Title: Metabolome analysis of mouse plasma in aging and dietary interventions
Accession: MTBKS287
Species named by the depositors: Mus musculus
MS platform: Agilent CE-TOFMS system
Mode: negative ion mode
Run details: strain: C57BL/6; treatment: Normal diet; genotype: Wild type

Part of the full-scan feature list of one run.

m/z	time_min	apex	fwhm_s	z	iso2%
124.035	14.60	1.5e3	5	-	-
59.671	14.61	1.3e4	7	-	-
121.471	14.61	1.9e3	5	-	-
118.464	14.62	2.1e3	8	-	-
96.974	14.62	1.7e3	49	-	-
60.872	14.63	2.9e3	11	-	-
60.931	14.63	2.7e3	5	-	-
61.477	14.63	2.0e3	7	-	-
103.005	14.63	1.8e3	131	-	-
61.738	14.63	1.5e3	5	-	-
58.941	14.64	4.9e3	3	-	-
60.718	14.65	3.4e3	5	-	-
61.852	14.65	1.6e3	5	-	-
144.991	14.65	1.6e3	5	-	-
59.983	14.66	1.4e4	5	-	-
60.419	14.66	4.9e3	9	-	-
61.227	14.66	2.5e3	6	-	-
61.491	14.67	1.8e3	4	-	-
61.090	14.68	3.4e3	13	-	-
134.044	14.70	2.5e3	32	-	-
194.984	14.70	1.8e3	11	-	-
60.772	14.71	3.0e3	12	-	-
89.025	14.71	2.8e3	7	-	-
92.147	14.72	8.2e3	4	-	-
61.149	14.72	2.6e3	4	-	-
62.028	14.72	2.4e3	11	-	-
61.345	14.72	2.1e3	5	-	-
61.655	14.72	1.6e3	7	-	-
75.983	14.72	1.5e3	6	-	-
60.827	14.73	2.9e3	5	-	-
155.005	14.74	2.1e3	15	-	-
119.860	14.75	8.8e3	6	-	-
60.949	14.75	2.6e3	6	-	-
61.199	14.75	2.4e3	7	-	-
61.582	14.75	1.8e3	9	-	-
59.824	14.77	1.0e4	7	-	-
58.967	14.78	4.6e3	5	-	-
61.181	14.78	2.5e3	5	-	-
61.774	14.78	1.6e3	5	-	-
61.865	14.78	1.5e3	5	-	-
120.651	14.80	3.6e3	5	-	-
120.971	14.80	2.7e3	5	-	-
59.950	14.82	8.0e3	8	-	-
60.446	14.83	4.6e3	5	-	-
60.578	14.83	3.9e3	5	-	-
121.432	14.83	2.0e3	6	-	-
106.025	14.83	1.7e3	5	-	-
134.047	14.84	2.1e3	8	-	-
59.983	14.85	1.4e4	14	-	-
60.166	14.85	7.3e3	15	-	-
58.919	14.86	4.2e3	13	-	-
60.673	14.86	3.4e3	6	-	-
89.025	14.86	2.3e3	7	-	-
118.610	14.86	2.0e3	5	-	-
60.184	14.87	7.0e3	7	-	-
123.994	14.87	2.0e3	7	-	-
58.476	14.87	1.9e3	5	-	-
58.519	14.90	2.6e3	5	-	-
92.191	14.91	3.7e3	11	-	-
120.754	14.91	3.2e3	7	-	-
60.129	14.92	9.1e3	9	-	-
120.447	14.93	4.6e3	7	-	-
61.491	14.93	1.9e3	4	-	-
118.964	14.93	1.9e3	5	-	-
118.066	14.96	1.9e3	5	-	-
194.989	14.96	1.6e3	23	-	-
60.297	14.97	5.5e3	8	-	-
61.090	14.97	3.4e3	9	-	-
106.022	14.97	1.8e3	8	-	-
137.048	14.99	1.9e3	21	-	-
103.040	15.00	2.1e3	19	-	-
137.044	15.00	1.9e3	9	-	-
59.654	15.02	1.5e4	5	-	-
61.277	15.03	2.2e3	6	-	-
61.327	15.03	2.2e3	8	-	-
118.933	15.03	1.9e3	9	-	-
60.822	15.04	3.0e3	7	-	-
123.990	15.04	1.9e3	5	-	-
119.720	15.05	1.2e4	7	-	-
118.375	15.05	2.2e3	5	-	-
59.815	15.07	1.1e4	8	-	-
89.021	15.07	2.4e3	28	-	-
118.971	15.07	1.8e3	5	-	-
120.549	15.09	4.1e3	5	-	-
59.955	15.10	8.1e3	9	-	-
92.191	15.10	3.8e3	7	-	-
118.692	15.10	1.9e3	7	-	-
60.311	15.11	5.3e3	5	-	-
60.763	15.11	3.2e3	11	-	-
75.980	15.11	1.9e3	43	-	-
144.991	15.11	1.5e3	5	-	-
58.812	15.12	4.4e3	3	-	-
121.592	15.12	1.8e3	5	-	-
60.121	15.13	9.1e3	6	-	-
61.491	15.13	1.8e3	7	-	-
121.727	15.13	1.7e3	11	-	-
60.365	15.15	5.1e3	5	-	-
62.024	15.15	2.6e3	7	-	-
58.937	15.16	4.7e3	5	-	-
62.057	15.16	1.5e3	5	-	-
